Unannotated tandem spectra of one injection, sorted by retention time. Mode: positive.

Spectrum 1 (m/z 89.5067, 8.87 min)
56.965 100
55.935 41
72.937 25
57.935 4
57.058 4
55.994 4

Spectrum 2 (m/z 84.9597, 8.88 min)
56.965 100
84.960 17
71.952 16
53.003 5
65.086 3

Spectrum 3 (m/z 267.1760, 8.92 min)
267.176 100
56.965 45
57.070 10
165.070 10
69.070 9

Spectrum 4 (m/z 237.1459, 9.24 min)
56.965 100
237.147 32
231.995 24
196.170 12
73.991 7
55.935 7
55.055 4
57.070 4
179.108 3
78.883 3

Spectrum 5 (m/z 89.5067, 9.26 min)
56.965 100
55.935 55
72.937 27
57.935 11
59.005 5

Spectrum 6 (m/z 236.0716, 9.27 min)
56.965 100
231.995 34
55.935 18
236.071 7
196.170 6
51.023 5
222.057 5
92.002 5
73.992 5
66.065 4
92.876 4

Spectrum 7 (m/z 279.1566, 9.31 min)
56.965 100
279.157 59
231.994 34
250.006 32
73.991 4
241.857 4
55.935 4
57.070 4
83.073 3
110.925 3
105.005 3

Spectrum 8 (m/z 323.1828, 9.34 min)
323.183 100
56.965 17
134.034 6
109.010 6
183.019 5
65.909 5
89.968 4

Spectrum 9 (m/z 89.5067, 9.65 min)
56.965 100
55.935 48
72.937 28
57.935 10

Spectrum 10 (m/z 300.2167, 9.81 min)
56.965 100
255.134 53
150.941 44
170.995 43
141.968 42
65.889 34

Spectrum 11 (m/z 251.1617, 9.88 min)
251.160 100
56.965 18
120.879 11
109.956 10
79.014 9
77.054 9
142.823 9

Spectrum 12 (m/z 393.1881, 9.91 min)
393.186 100
123.042 12
56.965 11
71.085 6
164.928 5

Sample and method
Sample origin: Homo sapiens
Instrument: Q Exactive
Material: plasma
Clinical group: first episode psychosis
Data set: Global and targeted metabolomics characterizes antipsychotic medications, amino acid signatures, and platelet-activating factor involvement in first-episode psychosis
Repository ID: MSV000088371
